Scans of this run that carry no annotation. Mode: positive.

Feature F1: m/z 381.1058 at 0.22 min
m/e & relative abundance \\
203.0523 & 100 \\
290.0744 & 15 \\
200.0430 & 10 \\
204.0541 & 7 \\
263.0601 & 5 \\
293.0718 & 5 \\
335.0295 & 3 \\
191.0380 & 3 \\
155.0294 & 3 \\
201.0450 & 2 \\

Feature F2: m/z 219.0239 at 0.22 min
m/e & relative abundance \\
219.0258 & 100 \\
200.0433 & 49 \\
191.0391 & 15 \\
209.0493 & 15 \\
98.9760 & 10 \\
161.0223 & 6 \\
182.0316 & 6 \\
155.0280 & 4 \\
201.0056 & 4 \\
124.9923 & 4 \\

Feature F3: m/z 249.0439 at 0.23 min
m/e & relative abundance \\
249.0456 & 100 \\
189.0226 & 29 \\
129.0041 & 15 \\
147.0139 & 14 \\
155.0177 & 14 \\
190.0241 & 10 \\
159.0128 & 9 \\
173.0274 & 8 \\
161.0274 & 8 \\
131.0172 & 7 \\

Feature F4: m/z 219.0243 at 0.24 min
m/e & relative abundance \\
219.0257 & 100 \\
200.0439 & 28 \\
191.0381 & 7 \\
209.0498 & 6 \\
201.0476 & 4 \\
110.9759 & 3 \\
164.0335 & 3 \\
98.9746 & 3 \\
198.0215 & 2 \\
189.0032 & 2 \\

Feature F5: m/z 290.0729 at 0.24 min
m/e & relative abundance \\
200.0436 & 100 \\
290.0752 & 22 \\
249.0448 & 12 \\
209.0498 & 9 \\
201.0465 & 7 \\
191.0368 & 6 \\
201.0046 & 5 \\
155.0286 & 5 \\
250.0471 & 4 \\
127.0379 & 4 \\

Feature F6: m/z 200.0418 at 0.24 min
m/e & relative abundance \\
200.0421 & 100 \\
191.0380 & 52 \\
163.0600 & 22 \\
180.0842 & 17 \\
170.0291 & 17 \\
145.0486 & 15 \\
198.0925 & 15 \\
161.0272 & 15 \\
98.9743 & 12 \\
127.0357 & 11 \\

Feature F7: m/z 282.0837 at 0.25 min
m/e & relative abundance \\
192.0543 & 100 \\
273.0806 & 20 \\
193.0570 & 18 \\
183.0498 & 17 \\
282.0829 & 17 \\
272.0653 & 11 \\
127.0378 & 11 \\
155.0191 & 10 \\
184.0527 & 8 \\
203.0419 & 8 \\

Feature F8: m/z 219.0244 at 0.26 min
m/e & relative abundance \\
219.0256 & 100 \\
200.0432 & 12 \\
209.0498 & 9 \\
191.0380 & 4 \\
98.9751 & 2 \\
182.0306 & 2 \\
203.0511 & 2 \\
159.0130 & 1 \\
161.0300 & 1 \\
215.8669 & 1 \\

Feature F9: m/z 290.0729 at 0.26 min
m/e & relative abundance \\
200.0426 & 100 \\
290.0748 & 18 \\
209.0484 & 11 \\
191.0381 & 10 \\
201.0485 & 8 \\
219.0140 & 7 \\
98.9739 & 7 \\
158.9978 & 7 \\
272.1205 & 6 \\
170.9952 & 5 \\

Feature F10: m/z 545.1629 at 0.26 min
m/e & relative abundance \\
365.1048 & 100 \\
362.0962 & 19 \\
543.1315 & 16 \\
363.1124 & 14 \\
366.1079 & 13 \\
273.0801 & 9 \\
367.1113 & 7 \\
203.0497 & 5 \\
364.1098 & 4 \\
245.0495 & 3 \\

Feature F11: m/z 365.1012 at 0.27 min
m/e & relative abundance \\
365.1059 & 100 \\
273.0791 & 16 \\
264.0744 & 7 \\
200.0441 & 6 \\
282.0862 & 5 \\
274.0817 & 5 \\
158.9978 & 3 \\
203.0493 & 3 \\
132.0318 & 3 \\
149.0019 & 3 \\

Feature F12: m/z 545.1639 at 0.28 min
m/e & relative abundance \\
365.1042 & 100 \\
362.0979 & 16 \\
363.1100 & 14 \\
366.1054 & 13 \\
543.1310 & 9 \\
273.0805 & 8 \\
203.0469 & 5 \\
367.1097 & 4 \\
219.0156 & 3 \\
274.0798 & 3 \\

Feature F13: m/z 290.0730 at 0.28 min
m/e & relative abundance \\
200.0432 & 100 \\
290.0729 & 28 \\
201.0467 & 25 \\
130.0499 & 19 \\
209.0493 & 19 \\
272.1197 & 18 \\
203.0567 & 14 \\
159.0009 & 13 \\
281.0751 & 10 \\
155.0266 & 9 \\

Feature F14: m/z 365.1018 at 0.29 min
m/e & relative abundance \\
365.1060 & 100 \\
273.0832 & 12 \\
282.0834 & 7 \\
200.0418 & 7 \\
203.0478 & 6 \\
264.0749 & 5 \\
185.0319 & 4 \\
145.0460 & 4 \\
173.0245 & 4 \\
290.0892 & 3 \\

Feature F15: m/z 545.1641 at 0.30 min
m/e & relative abundance \\
365.1048 & 100 \\
366.1050 & 18 \\
543.1320 & 14 \\
363.1067 & 13 \\
273.0793 & 12 \\
362.0957 & 12 \\
203.0509 & 7 \\
367.1109 & 5 \\
364.1010 & 4 \\
245.0527 & 4 \\

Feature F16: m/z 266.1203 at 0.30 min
m/e & relative abundance \\
248.1099 & 100 \\
266.1219 & 96 \\
200.0434 & 19 \\
249.1173 & 12 \\
155.0267 & 11 \\
98.0570 & 10 \\
185.0334 & 10 \\
128.0706 & 9 \\
230.1066 & 9 \\
250.1002 & 8 \\

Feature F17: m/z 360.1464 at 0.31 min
m/e & relative abundance \\
325.1128 & 100 \\
145.0482 & 87 \\
163.0664 & 60 \\
105.0330 & 53 \\
360.1476 & 31 \\
273.0807 & 21 \\
164.0742 & 18 \\
106.0371 & 18 \\
289.0901 & 17 \\
343.1406 & 17 \\

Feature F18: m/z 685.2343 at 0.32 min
m/e & relative abundance \\
325.1102 & 100 \\
163.0584 & 31 \\
326.1111 & 17 \\
145.0486 & 16 \\
487.1631 & 12 \\
343.1234 & 11 \\
127.0363 & 10 \\
527.1609 & 8 \\
488.1661 & 8 \\
597.1874 & 7 \\

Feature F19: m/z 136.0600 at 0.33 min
m/e & relative abundance \\
136.0611 & 100 \\
119.0339 & 31 \\
121.0404 & 15 \\
93.0431 & 10 \\
92.0567 & 5 \\
122.0659 & 5 \\
93.0245 & 5 \\
107.0486 & 5 \\
97.0361 & 5 \\
94.0394 & 4 \\

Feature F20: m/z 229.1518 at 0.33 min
m/e & relative abundance \\
229.1538 & 100 \\
184.1066 & 23 \\
142.0844 & 11 \\
149.0599 & 11 \\
185.1087 & 6 \\
211.0936 & 6 \\
182.0914 & 5 \\
130.0490 & 5 \\
197.0403 & 4 \\
145.0531 & 4 \\

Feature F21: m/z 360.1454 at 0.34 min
m/e & relative abundance \\
163.0732 & 100 \\
105.0326 & 34 \\
325.1119 & 31 \\
145.0479 & 19 \\
182.0799 & 16 \\
360.1476 & 13 \\
164.0757 & 12 \\
127.0357 & 9 \\
289.0941 & 8 \\
180.0893 & 7 \\

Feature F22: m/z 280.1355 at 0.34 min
m/e & relative abundance \\
262.1285 & 100 \\
149.0183 & 29 \\
280.1367 & 28 \\
244.1137 & 23 \\
263.1293 & 21 \\
123.0527 & 18 \\
260.1051 & 17 \\
145.0515 & 16 \\
196.0981 & 15 \\
150.0772 & 15 \\

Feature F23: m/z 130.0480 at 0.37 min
m/e & relative abundance \\
130.0492 & 100 \\
114.0553 & 6 \\
128.1048 & 5 \\
112.0853 & 5 \\
101.0327 & 3 \\
111.0796 & 3 \\
113.0613 & 3 \\
102.0524 & 3 \\
128.0616 & 3 \\
127.0494 & 3 \\

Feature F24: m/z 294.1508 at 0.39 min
m/e & relative abundance \\
276.1419 & 100 \\
294.1540 & 42 \\
277.1452 & 26 \\
258.1310 & 20 \\
248.1453 & 17 \\
230.1355 & 15 \\
169.1009 & 11 \\
132.1017 & 10 \\
278.1516 & 10 \\
161.0633 & 8 \\

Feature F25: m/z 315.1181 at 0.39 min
m/e & relative abundance \\
149.0589 & 100 \\
136.0599 & 20 \\
105.0323 & 16 \\
150.0619 & 16 \\
124.1174 & 10 \\
315.1181 & 8 \\
272.0768 & 7 \\
98.0318 & 7 \\
137.0823 & 7 \\
192.1071 & 7 \\

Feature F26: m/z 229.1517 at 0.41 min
m/e & relative abundance \\
229.1538 & 100 \\
142.0872 & 21 \\
149.0607 & 21 \\
167.0701 & 15 \\
194.0815 & 10 \\
105.0337 & 10 \\
227.0434 & 9 \\
210.1527 & 8 \\
209.1531 & 7 \\
227.0965 & 7 \\

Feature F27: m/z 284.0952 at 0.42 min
m/e & relative abundance \\
152.0559 & 100 \\
153.0600 & 20 \\
284.0966 & 12 \\
135.0280 & 6 \\
117.0920 & 3 \\
247.2437 & 3 \\
103.0784 & 3 \\
120.0579 & 3 \\
140.1156 & 3 \\
188.9922 & 2 \\

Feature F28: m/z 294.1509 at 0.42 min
m/e & relative abundance \\
276.1443 & 100 \\
277.1440 & 19 \\
230.1424 & 10 \\
258.1338 & 9 \\
248.1492 & 8 \\
144.0637 & 7 \\
194.0796 & 7 \\
134.0590 & 6 \\
193.0064 & 6 \\
271.0414 & 6 \\

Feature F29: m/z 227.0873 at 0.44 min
m/e & relative abundance \\
167.0686 & 100 \\
209.0807 & 54 \\
227.0895 & 41 \\
177.0541 & 35 \\
149.0598 & 25 \\
211.0950 & 16 \\
142.0834 & 16 \\
209.1511 & 16 \\
109.0633 & 14 \\
210.0829 & 13 \\

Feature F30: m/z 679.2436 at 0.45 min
m/e & relative abundance \\
365.1338 & 100 \\
337.1031 & 82 \\
366.1381 & 49 \\
338.1087 & 9 \\
544.0975 & 8 \\
548.0930 & 8 \\
346.9069 & 7 \\
665.9653 & 7 \\
164.0843 & 7 \\
187.1055 & 7 \\

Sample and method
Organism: Homo sapiens
Mass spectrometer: maXis
This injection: material: skin swab
Title: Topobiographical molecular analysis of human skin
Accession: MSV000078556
